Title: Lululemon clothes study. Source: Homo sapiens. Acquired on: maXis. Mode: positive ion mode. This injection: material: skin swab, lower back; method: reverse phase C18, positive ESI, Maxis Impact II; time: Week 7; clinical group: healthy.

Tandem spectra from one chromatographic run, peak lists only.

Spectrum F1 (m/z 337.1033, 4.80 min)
{"m_z": [337.104, 335.295, 335.218, 335.194, 321.260, 319.902, 318.952, 318.866, 312.881, 300.981, 284.088, 277.173, 268.871, 260.110, 247.992, 236.139, 200.113, 195.086, 174.082, 139.075, 120.087, 95.085], "i": [100, 13, 14, 23, 22, 25, 19, 24, 22, 16, 21, 13, 19, 21, 10, 20, 28, 22, 23, 32, 20, 26]}

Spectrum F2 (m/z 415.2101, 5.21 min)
{"m_z": [396.182, 390.223, 322.171, 321.374, 307.260, 295.114, 291.208, 287.103, 282.148, 281.141, 272.172, 229.080, 227.053, 147.066, 135.080, 134.901, 133.065, 120.090, 119.085, 119.056, 107.092, 91.036], "i": [14, 14, 17, 20, 16, 18, 14, 15, 21, 17, 14, 14, 17, 24, 35, 18, 18, 23, 100, 14, 18, 16]}

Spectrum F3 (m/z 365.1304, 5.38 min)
{"m_z": [365.133, 358.683, 355.908, 347.398, 347.117, 338.986, 331.171, 321.001, 300.882, 294.161, 293.174, 293.136, 276.157, 275.154, 256.820, 243.137, 240.135, 239.133, 229.096, 228.912, 165.090, 155.105], "i": [100, 24, 26, 7, 39, 27, 24, 21, 15, 14, 23, 13, 15, 17, 18, 21, 19, 12, 13, 7, 18, 23]}

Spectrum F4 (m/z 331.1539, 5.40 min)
{"m_z": [331.155, 329.158, 329.039, 315.232, 312.002, 290.981, 289.068, 285.258, 282.969, 267.062, 249.192, 231.062, 199.067, 191.032, 166.986, 150.066, 149.060, 148.988, 135.003, 105.035], "i": [23, 11, 10, 13, 7, 14, 11, 13, 12, 9, 11, 10, 8, 11, 11, 13, 100, 15, 11, 13]}

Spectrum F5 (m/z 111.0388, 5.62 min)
{"m_z": [99.013], "i": [100]}

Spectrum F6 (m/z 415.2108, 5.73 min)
{"m_z": [404.837, 399.274, 395.250, 380.235, 373.235, 371.210, 357.187, 319.163, 317.159, 306.863, 299.040, 282.106, 281.139, 245.110, 227.192, 159.079, 142.103, 136.095, 133.066, 133.047, 131.087, 119.090], "i": [28, 20, 19, 20, 18, 24, 16, 16, 15, 19, 16, 16, 19, 15, 20, 24, 30, 16, 100, 28, 24, 17]}

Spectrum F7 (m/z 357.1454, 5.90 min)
{"m_z": [357.148, 355.311, 355.281, 355.244, 355.150, 355.049, 344.150, 333.211, 333.178, 317.663, 317.007, 306.183, 305.181, 299.119, 296.298, 294.218, 269.251, 194.114, 189.009, 183.093, 171.116, 163.153], "i": [100, 17, 17, 19, 22, 19, 33, 30, 23, 29, 25, 28, 16, 18, 20, 31, 18, 22, 23, 16, 27, 23]}

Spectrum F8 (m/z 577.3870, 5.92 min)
{"m_z": [577.395, 575.499, 574.034, 559.333, 475.790, 447.173, 386.215, 380.845, 377.224, 377.193, 359.241, 354.160, 331.113, 309.146, 265.146, 257.139, 228.139, 227.066, 190.095, 167.092, 157.105, 133.060], "i": [100, 14, 15, 13, 13, 21, 14, 17, 16, 12, 14, 14, 13, 19, 17, 16, 20, 12, 14, 14, 19, 14]}

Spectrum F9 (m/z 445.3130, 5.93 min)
{"m_z": [445.312, 428.167, 426.137, 425.387, 425.286, 423.133, 422.138, 421.133, 410.162, 387.146, 385.127, 379.155, 372.907, 352.306, 351.126, 316.977, 309.131, 293.217, 271.206, 247.153, 215.139, 145.023], "i": [100, 16, 14, 16, 17, 14, 14, 13, 22, 18, 14, 14, 18, 18, 18, 18, 14, 19, 18, 15, 14, 13]}

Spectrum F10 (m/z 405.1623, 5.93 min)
{"m_z": [405.160, 395.122, 389.847, 389.131, 388.425, 388.142, 382.677, 380.712, 369.134, 358.874, 352.138, 352.059, 351.137, 318.262, 301.175, 299.070, 269.188, 258.994, 240.996, 222.976, 211.202, 143.073], "i": [100, 12, 11, 11, 13, 11, 21, 15, 11, 12, 11, 12, 17, 11, 15, 12, 16, 11, 12, 11, 11, 13]}

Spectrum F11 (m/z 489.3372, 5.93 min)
{"m_z": [489.336, 487.387, 487.261, 470.361, 469.328, 465.699, 462.846, 449.013, 428.314, 360.872, 350.872, 323.216, 273.884, 272.936, 272.866, 266.119, 236.004, 232.168, 212.207, 165.076, 150.052, 113.059], "i": [100, 8, 9, 10, 8, 8, 11, 21, 13, 13, 10, 10, 12, 10, 10, 8, 9, 10, 11, 10, 10, 10]}

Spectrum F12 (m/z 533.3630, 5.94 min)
{"m_z": [533.364, 531.369, 515.103, 513.992, 496.330, 489.200, 488.711, 463.943, 453.243, 451.211, 427.289, 363.302, 339.803, 305.190, 301.092, 264.144, 262.048, 234.139, 217.147, 217.068, 124.111, 95.089], "i": [100, 12, 12, 11, 12, 12, 11, 16, 17, 11, 11, 13, 11, 12, 9, 16, 14, 9, 10, 11, 12, 27]}

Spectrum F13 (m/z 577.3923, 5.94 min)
{"m_z": [577.388, 575.354, 574.399, 546.347, 543.324, 520.287, 487.308, 444.262, 394.208, 394.057, 375.098, 367.344, 354.181, 327.264, 307.131, 253.102, 244.100, 227.179, 211.156, 206.050, 163.112, 109.100], "i": [100, 13, 11, 13, 13, 11, 11, 12, 22, 12, 11, 11, 11, 11, 11, 12, 11, 16, 14, 11, 12, 17]}

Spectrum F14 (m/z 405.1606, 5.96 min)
{"m_z": [405.159, 398.720, 388.150, 387.147, 381.178, 377.040, 370.138, 369.139, 353.128, 351.211, 351.127, 341.199, 328.118, 321.171, 301.140, 291.109, 277.004, 257.039, 237.994, 230.938, 225.038, 222.959], "i": [100, 32, 16, 27, 17, 19, 27, 20, 18, 22, 22, 16, 17, 18, 19, 23, 20, 22, 20, 21, 16, 32]}

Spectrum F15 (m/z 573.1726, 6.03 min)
{"m_z": [573.175, 570.845, 558.353, 553.371, 531.287, 530.122, 524.862, 483.276, 481.238, 444.716, 391.150, 333.817, 333.173, 299.132, 289.126, 233.077, 207.118, 206.088, 165.094, 159.118, 137.094, 127.066], "i": [100, 22, 16, 19, 16, 19, 19, 20, 24, 16, 16, 18, 17, 23, 16, 29, 15, 20, 19, 31, 21, 26]}

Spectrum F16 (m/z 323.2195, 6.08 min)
{"m_z": [323.219, 321.247, 280.169, 255.020, 229.051, 219.050, 177.094, 125.136], "i": [100, 16, 11, 9, 18, 7, 23, 31]}

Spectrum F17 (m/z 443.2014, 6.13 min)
{"m_z": [443.206, 441.174, 424.063, 423.280, 423.153, 413.982, 404.150, 394.721, 379.259, 363.248, 333.209, 311.168, 299.201, 261.104, 235.133, 227.122, 218.199, 211.210, 175.116, 166.109, 149.029, 133.071], "i": [100, 19, 15, 15, 15, 17, 17, 19, 13, 18, 15, 24, 13, 15, 15, 16, 14, 17, 13, 17, 15, 18]}

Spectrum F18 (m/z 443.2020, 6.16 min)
{"m_z": [443.204, 438.191, 437.194, 421.158, 419.178, 415.931, 413.748, 405.173, 401.143, 382.662, 381.288, 365.321, 364.326, 363.306, 353.193, 346.281, 323.113, 319.180, 267.150, 209.052, 195.125, 139.099], "i": [100, 12, 19, 13, 19, 22, 12, 16, 13, 14, 12, 12, 16, 28, 15, 14, 13, 16, 13, 11, 11, 14]}

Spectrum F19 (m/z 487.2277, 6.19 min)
{"m_z": [487.232, 409.155, 373.226, 367.275, 354.804, 339.264, 329.211, 313.234, 284.838, 263.200, 230.938, 228.132, 221.127, 220.905, 205.128, 193.116, 189.129, 187.154, 181.008, 173.117, 157.070, 125.096], "i": [100, 12, 12, 12, 14, 11, 12, 13, 12, 14, 11, 11, 13, 14, 19, 11, 15, 12, 13, 21, 14, 12]}

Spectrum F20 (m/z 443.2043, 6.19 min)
{"m_z": [443.205, 441.496, 441.262, 441.176, 437.186, 435.711, 420.189, 419.178, 401.118, 398.840, 383.158, 365.320, 364.315, 363.317, 363.260, 331.184, 262.919, 219.071, 195.119, 183.101, 177.114, 142.937], "i": [100, 16, 17, 19, 26, 19, 19, 45, 15, 21, 21, 19, 43, 38, 21, 17, 17, 29, 17, 16, 18, 19]}

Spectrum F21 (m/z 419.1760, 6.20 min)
{"m_z": [419.182, 417.271, 401.206, 401.171, 394.299, 383.257, 382.996, 379.698, 375.156, 365.152, 342.277, 341.262, 323.234, 293.998, 277.007, 259.007, 257.155, 222.981, 212.930, 135.128, 133.085, 89.059], "i": [62, 29, 30, 24, 20, 23, 26, 28, 20, 23, 22, 100, 21, 22, 20, 20, 26, 27, 20, 30, 26, 19]}

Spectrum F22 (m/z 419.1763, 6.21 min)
{"m_z": [419.181, 412.670, 403.171, 401.377, 401.166, 401.117, 384.164, 383.148, 378.236, 365.151, 348.685, 346.836, 341.262, 335.026, 320.201, 319.286, 263.151, 255.188, 255.006, 151.100, 97.104, 95.083], "i": [100, 17, 20, 20, 57, 18, 17, 28, 18, 26, 28, 23, 67, 29, 20, 18, 23, 21, 23, 24, 19, 17]}

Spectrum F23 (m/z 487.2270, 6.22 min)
{"m_z": [487.228, 483.280, 451.777, 445.736, 445.282, 428.289, 425.146, 419.254, 408.345, 407.343, 407.267, 371.124, 356.903, 355.663, 329.204, 312.142, 277.077, 246.227, 241.033, 227.206, 221.133, 212.913], "i": [100, 18, 10, 16, 12, 9, 10, 10, 12, 9, 11, 10, 8, 8, 13, 14, 9, 8, 10, 15, 8, 9]}

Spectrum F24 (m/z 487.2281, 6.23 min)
{"m_z": [487.232, 485.406, 485.345, 471.018, 462.157, 419.172, 407.334, 398.112, 326.260, 313.361, 290.893, 284.999, 283.220, 280.249, 259.998, 257.254, 243.078, 231.098, 195.122, 175.109, 171.134, 89.059], "i": [100, 17, 19, 21, 20, 21, 23, 18, 15, 15, 19, 16, 15, 17, 15, 17, 17, 15, 20, 15, 15, 26]}

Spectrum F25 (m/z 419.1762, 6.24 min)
{"m_z": [419.178, 417.248, 412.922, 404.291, 403.151, 401.169, 395.237, 394.323, 384.163, 383.157, 370.730, 365.144, 341.268, 328.133, 287.239, 277.127, 266.919, 252.947, 243.084, 222.971, 195.027, 178.977], "i": [100, 34, 31, 34, 27, 48, 39, 36, 31, 41, 44, 62, 58, 38, 28, 39, 31, 33, 36, 36, 27, 44]}

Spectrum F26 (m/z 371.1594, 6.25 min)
{"m_z": [371.163, 369.162, 368.277, 359.720, 358.962, 354.208, 353.276, 353.197, 353.171, 346.063, 345.211, 338.198, 324.783, 303.208, 283.259, 269.270, 268.264, 250.089, 235.204, 190.936, 172.942, 136.012], "i": [100, 26, 18, 15, 13, 14, 19, 17, 14, 13, 17, 14, 14, 16, 33, 14, 22, 13, 18, 15, 19, 25]}

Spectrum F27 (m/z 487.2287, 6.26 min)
{"m_z": [487.234, 485.297, 484.771, 484.324, 425.004, 408.290, 407.413, 407.338, 395.222, 382.342, 376.848, 367.276, 344.183, 333.199, 319.091, 263.236, 261.230, 247.181, 188.071, 171.074, 113.965, 107.088], "i": [100, 26, 21, 16, 21, 19, 20, 74, 16, 17, 16, 23, 26, 15, 16, 16, 16, 20, 16, 16, 16, 20]}

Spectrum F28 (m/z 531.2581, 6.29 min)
{"m_z": [531.257, 529.325, 528.775, 513.347, 512.959, 512.378, 472.320, 467.390, 451.308, 435.221, 416.702, 411.330, 403.083, 391.170, 355.254, 354.246, 326.195, 319.184, 258.284, 221.081, 185.047, 142.115], "i": [100, 14, 14, 14, 21, 15, 14, 16, 14, 14, 15, 15, 16, 14, 14, 20, 14, 17, 16, 19, 18, 22]}

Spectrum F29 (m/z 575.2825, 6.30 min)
{"m_z": [575.282, 573.340, 572.802, 569.292, 568.791, 562.789, 558.000, 557.372, 557.327, 557.114, 547.311, 494.323, 456.337, 455.421, 455.332, 420.818, 367.117, 330.134, 232.068, 212.811, 152.074, 123.040], "i": [100, 22, 7, 9, 9, 10, 13, 12, 8, 8, 10, 9, 8, 8, 12, 10, 10, 10, 9, 7, 9, 11]}

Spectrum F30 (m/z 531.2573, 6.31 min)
{"m_z": [531.256, 529.357, 529.270, 521.296, 499.437, 499.336, 498.506, 497.343, 475.198, 433.830, 430.675, 413.262, 360.873, 311.182, 305.006, 292.903, 255.064, 244.159, 178.147, 177.112, 107.082, 93.071], "i": [100, 35, 24, 27, 33, 24, 26, 31, 21, 23, 21, 22, 27, 28, 26, 23, 21, 22, 20, 39, 22, 24]}

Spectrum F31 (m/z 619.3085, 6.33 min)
{"m_z": [619.311, 614.046, 609.052, 540.014, 531.494, 500.355, 499.362, 499.276, 468.700, 445.262, 437.267, 428.236, 423.207, 406.235, 397.846, 339.906, 338.113, 300.180, 270.202, 254.063, 237.085, 212.980], "i": [100, 11, 11, 9, 11, 13, 30, 9, 12, 11, 12, 15, 10, 13, 13, 10, 11, 9, 9, 13, 15, 11]}

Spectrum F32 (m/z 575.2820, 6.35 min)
{"m_z": [575.281, 573.354, 557.382, 546.128, 543.116, 526.130, 500.397, 496.325, 495.392, 480.783, 463.346, 455.330, 425.261, 371.247, 363.802, 349.236, 329.887, 263.141, 247.133, 239.095, 177.117, 87.045], "i": [100, 18, 14, 12, 12, 11, 14, 12, 14, 14, 11, 16, 14, 11, 14, 13, 24, 21, 14, 12, 11, 16]}

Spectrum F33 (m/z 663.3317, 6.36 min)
{"m_z": [663.336, 661.442, 629.798, 616.287, 607.103, 544.370, 543.376, 541.637, 528.233, 456.339, 410.125, 408.811, 389.878, 385.201, 369.105, 339.157, 339.131, 261.084, 259.141, 245.140, 136.062, 132.082], "i": [100, 15, 12, 11, 13, 12, 20, 16, 11, 10, 12, 12, 11, 13, 10, 12, 11, 11, 10, 10, 14, 10]}

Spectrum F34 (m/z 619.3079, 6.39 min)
{"m_z": [619.314, 617.658, 617.391, 606.288, 601.609, 581.523, 555.927, 544.863, 540.418, 539.341, 488.209, 389.123, 356.155, 290.889, 281.096, 279.222, 237.070, 203.045, 186.085, 173.046, 155.107, 121.062], "i": [100, 9, 17, 10, 11, 11, 14, 11, 11, 9, 9, 12, 11, 10, 9, 9, 12, 14, 10, 12, 8, 11]}

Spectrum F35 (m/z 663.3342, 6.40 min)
{"m_z": [663.335, 661.356, 661.237, 580.865, 544.389, 543.380, 531.085, 517.655, 469.256, 436.360, 426.198, 418.810, 371.228, 311.161, 301.337, 287.145, 283.113, 267.166, 247.209, 231.110, 229.116, 182.086], "i": [100, 8, 9, 11, 11, 20, 14, 9, 9, 11, 11, 8, 8, 8, 9, 9, 9, 10, 9, 11, 9, 11]}

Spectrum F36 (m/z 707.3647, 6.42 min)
{"m_z": [707.363, 627.464, 611.220, 587.405, 503.409, 487.403, 480.311, 441.294, 399.177, 397.206, 395.323, 395.176, 351.192, 321.199, 259.167, 250.129, 209.123, 195.929, 193.046, 172.067, 164.108, 155.109], "i": [100, 16, 19, 39, 17, 18, 16, 15, 18, 18, 21, 27, 18, 17, 15, 17, 15, 17, 17, 20, 16, 17]}

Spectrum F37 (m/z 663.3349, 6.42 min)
{"m_z": [663.332, 661.390, 659.409, 646.135, 643.389, 595.397, 583.448, 559.354, 546.709, 544.394, 543.381, 487.232, 485.348, 479.674, 455.322, 409.214, 408.296, 401.273, 295.153, 287.201, 209.068, 98.920], "i": [100, 12, 17, 16, 17, 17, 13, 14, 12, 14, 30, 18, 13, 12, 18, 16, 12, 17, 16, 15, 27, 15]}

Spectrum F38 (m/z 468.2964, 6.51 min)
{"m_z": [468.300, 465.792, 465.297, 460.283, 457.799, 451.367, 446.426, 437.100, 413.800, 409.202, 404.319, 375.207, 329.201, 300.991, 287.198, 276.884, 276.159, 257.246, 254.117, 133.094, 93.069, 89.058], "i": [100, 11, 10, 10, 20, 10, 13, 9, 9, 10, 9, 9, 9, 10, 9, 12, 11, 17, 14, 11, 12, 10]}

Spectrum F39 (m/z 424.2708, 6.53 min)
{"m_z": [424.273, 422.298, 413.784, 409.251, 390.189, 389.202, 385.240, 357.231, 349.177, 346.239, 330.192, 329.682, 324.326, 307.141, 251.082, 210.115, 177.123, 169.190, 134.090, 133.086, 111.119, 89.058], "i": [100, 10, 9, 9, 9, 8, 9, 8, 8, 10, 12, 8, 16, 10, 8, 8, 9, 8, 16, 17, 17, 10]}

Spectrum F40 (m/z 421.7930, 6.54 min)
{"m_z": [419.182, 418.052, 413.784, 413.273, 399.245, 383.174, 377.215, 369.262, 304.005, 289.166, 281.971, 232.126, 190.125, 188.924, 183.071, 169.045, 166.088, 133.086, 111.119, 97.100, 89.065, 85.101], "i": [100, 39, 42, 42, 40, 57, 52, 42, 57, 58, 43, 52, 42, 46, 67, 42, 57, 54, 40, 48, 55, 43]}

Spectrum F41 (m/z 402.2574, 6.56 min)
{"m_z": [402.260, 400.244, 399.750, 386.176, 385.171, 378.763, 375.380, 357.242, 349.210, 321.103, 320.123, 307.169, 289.177, 252.099, 249.063, 244.181, 237.058, 232.132, 188.109, 133.088, 121.099, 89.061], "i": [100, 21, 23, 15, 22, 13, 17, 17, 17, 24, 24, 23, 21, 17, 29, 17, 14, 26, 28, 20, 20, 20]}

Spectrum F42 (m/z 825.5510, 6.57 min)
{"m_z": [825.553, 804.599, 798.870, 796.384, 694.501, 665.438, 664.724, 649.471, 645.781, 619.238, 613.784, 607.431, 596.530, 525.286, 492.897, 412.229, 409.239, 309.144, 293.967, 261.188, 207.138, 133.084], "i": [100, 10, 13, 11, 12, 12, 15, 11, 11, 10, 13, 11, 11, 14, 14, 17, 10, 13, 12, 14, 10, 10]}

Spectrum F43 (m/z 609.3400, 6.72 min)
{"m_z": [609.339, 603.306, 589.475, 576.832, 575.045, 568.298, 556.327, 531.387, 531.352, 519.334, 473.138, 364.248, 352.250, 351.250, 297.234, 279.156, 236.988, 221.143, 209.100, 209.014, 195.136, 109.023], "i": [100, 15, 16, 14, 18, 18, 16, 36, 30, 20, 16, 15, 14, 16, 14, 14, 19, 26, 14, 18, 16, 16]}

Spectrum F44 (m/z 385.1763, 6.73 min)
{"m_z": [385.181, 383.266, 383.186, 376.709, 365.195, 363.173, 358.264, 350.854, 342.839, 329.889, 303.853, 302.868, 302.102, 233.122, 225.092, 190.999, 189.102, 166.086, 107.069], "i": [100, 15, 16, 17, 14, 10, 13, 16, 27, 18, 17, 24, 24, 20, 19, 20, 38, 21, 18]}

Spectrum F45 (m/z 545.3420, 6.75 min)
{"m_z": [545.346, 543.372, 543.318, 543.256, 537.335, 537.012, 502.463, 479.296, 429.260, 403.226, 329.208, 325.307, 301.915, 293.172, 276.133, 243.164, 201.047, 197.135, 181.085, 161.099, 159.138, 133.068], "i": [45, 41, 21, 27, 32, 21, 30, 32, 21, 22, 100, 35, 25, 20, 22, 26, 27, 24, 19, 33, 25, 24]}

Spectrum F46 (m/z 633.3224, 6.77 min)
{"m_z": [633.322, 631.414, 630.330, 592.758, 560.279, 531.334, 529.348, 515.401, 514.381, 513.384, 499.802, 470.249, 463.228, 458.043, 415.240, 391.245, 329.133, 305.243, 304.978, 301.072, 281.110, 227.240], "i": [100, 10, 7, 8, 7, 5, 5, 7, 7, 19, 6, 5, 6, 6, 5, 5, 6, 12, 5, 6, 7, 5]}

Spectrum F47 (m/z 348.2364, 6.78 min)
{"m_z": [348.236, 331.232, 329.272, 329.202, 320.901, 319.194, 313.203, 312.277, 311.257, 311.186, 293.180, 293.153, 288.689, 279.296, 275.165, 269.133, 256.240, 238.225, 237.221, 223.053, 219.211, 121.102], "i": [50, 27, 67, 53, 26, 31, 34, 27, 53, 29, 46, 49, 46, 20, 30, 17, 77, 31, 100, 60, 76, 47]}

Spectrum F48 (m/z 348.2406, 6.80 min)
{"m_z": [348.238, 329.266, 329.193, 311.256, 276.179, 272.883, 245.730, 243.985, 241.085, 238.218, 237.224, 219.212, 125.130, 121.093, 107.077, 99.116], "i": [100, 14, 47, 42, 33, 56, 53, 33, 27, 39, 42, 41, 28, 25, 56, 39]}

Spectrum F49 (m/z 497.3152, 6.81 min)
{"m_z": [497.319, 495.359, 495.229, 495.084, 494.809, 494.322, 487.831, 480.347, 459.369, 442.299, 441.274, 436.834, 433.967, 400.344, 378.233, 377.222, 309.239, 306.329, 253.188, 233.052, 230.880, 226.921], "i": [100, 31, 31, 21, 21, 26, 21, 23, 23, 19, 20, 23, 33, 27, 21, 34, 22, 29, 24, 20, 22, 22]}

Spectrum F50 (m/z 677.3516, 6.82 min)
{"m_z": [677.351, 675.378, 674.406, 674.360, 662.389, 651.782, 629.404, 587.711, 586.687, 561.283, 558.401, 557.406, 515.374, 514.348, 513.372, 474.820, 389.218, 365.129, 303.189, 297.172, 243.118, 89.057], "i": [100, 15, 15, 11, 13, 18, 11, 12, 16, 13, 13, 18, 11, 11, 11, 13, 19, 12, 15, 12, 12, 14]}

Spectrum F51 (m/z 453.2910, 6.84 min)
{"m_z": [453.294, 451.203, 450.298, 437.325, 435.163, 433.204, 432.069, 417.353, 415.435, 415.193, 391.221, 386.187, 352.202, 289.163, 271.257, 271.054, 261.136, 247.165, 177.101, 143.071, 89.061, 85.022], "i": [100, 23, 15, 14, 13, 25, 15, 13, 16, 17, 14, 13, 18, 15, 13, 12, 13, 13, 13, 15, 28, 15]}

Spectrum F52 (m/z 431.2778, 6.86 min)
{"m_z": [431.279, 429.271, 429.214, 428.764, 428.286, 417.348, 415.179, 397.298, 387.260, 383.125, 379.151, 349.177, 332.280, 317.197, 291.188, 285.245, 279.209, 211.043, 184.067, 177.112, 175.098, 89.063], "i": [100, 30, 14, 18, 12, 12, 28, 14, 12, 11, 14, 16, 15, 14, 10, 10, 11, 12, 14, 17, 17, 17]}

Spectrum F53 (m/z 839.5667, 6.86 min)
{"m_z": [839.571, 836.627, 835.625, 778.320, 773.516, 763.424, 708.495, 655.382, 635.088, 610.242, 580.804, 553.385, 459.301, 455.026, 444.161, 435.362, 363.268, 315.214, 265.119, 189.127, 183.120, 162.988], "i": [100, 5, 6, 4, 3, 5, 3, 4, 4, 3, 4, 4, 5, 4, 4, 5, 5, 3, 4, 4, 6, 4]}

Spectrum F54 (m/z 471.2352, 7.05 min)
{"m_z": [471.237, 468.214, 467.240, 451.313, 448.783, 435.413, 435.259, 407.196, 394.177, 392.339, 391.341, 347.256, 339.162, 327.297, 297.029, 273.176, 267.170, 241.259, 196.122, 192.036, 159.116, 142.933], "i": [100, 15, 12, 13, 14, 11, 11, 12, 16, 20, 27, 12, 14, 15, 12, 11, 14, 10, 18, 17, 20, 20]}

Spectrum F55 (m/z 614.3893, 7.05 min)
{"m_z": [612.420, 584.443, 583.216, 557.352, 543.281, 523.308, 478.330, 416.195, 411.305, 408.197, 377.212, 377.142, 354.175, 313.203, 306.044, 303.156, 227.060, 197.228, 177.123, 170.088, 140.994, 87.019], "i": [59, 54, 61, 76, 59, 68, 71, 56, 90, 56, 51, 63, 61, 61, 100, 51, 56, 68, 78, 71, 61, 95]}

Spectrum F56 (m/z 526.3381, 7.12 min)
{"m_z": [526.341, 524.831, 524.349, 523.340, 515.854, 495.803, 421.243, 393.900, 378.225, 289.173, 274.069, 254.143, 232.138, 231.071, 210.115, 191.181, 187.155, 177.116, 133.085, 108.090, 89.059, 85.099], "i": [100, 6, 12, 11, 6, 8, 8, 6, 6, 6, 6, 6, 8, 6, 7, 6, 7, 6, 6, 6, 6, 7]}

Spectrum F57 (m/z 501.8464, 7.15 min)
{"m_z": [493.296, 485.148, 475.185, 460.288, 447.774, 419.194, 402.352, 387.260, 374.266, 349.263, 342.202, 336.683, 334.061, 329.303, 327.297, 198.093, 168.898, 140.040, 136.095, 133.089, 101.013, 89.058], "i": [86, 83, 63, 63, 83, 69, 60, 86, 60, 60, 86, 97, 77, 77, 71, 100, 71, 71, 89, 60, 74, 77]}

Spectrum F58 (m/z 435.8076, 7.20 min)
{"m_z": [433.292, 429.144, 428.406, 411.729, 377.225, 336.311, 333.185, 331.217, 330.192, 329.303, 319.696, 314.208, 287.199, 261.124, 239.145, 208.997, 187.040, 144.078, 134.088, 111.098, 107.071, 83.091], "i": [69, 71, 71, 100, 91, 89, 69, 69, 69, 74, 77, 83, 74, 91, 69, 77, 77, 77, 94, 66, 71, 97]}

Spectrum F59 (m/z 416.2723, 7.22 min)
{"m_z": [416.273, 414.265, 413.765, 413.322, 399.185, 385.263, 369.258, 343.366, 338.857, 332.225, 328.092, 324.804, 295.259, 281.690, 277.176, 245.072, 133.084], "i": [100, 13, 24, 17, 15, 16, 16, 19, 22, 17, 9, 13, 13, 21, 13, 21, 15]}

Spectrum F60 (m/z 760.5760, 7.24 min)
{"m_z": [760.581, 757.410, 743.573, 699.275, 692.378, 679.516, 643.410, 539.318, 527.324, 407.251, 356.219, 337.140, 219.985, 206.989, 197.228, 197.138, 191.134, 184.070, 178.110, 177.114, 175.103, 157.087], "i": [100, 29, 46, 29, 27, 31, 39, 28, 24, 33, 35, 24, 28, 23, 28, 27, 23, 58, 34, 26, 26, 32]}
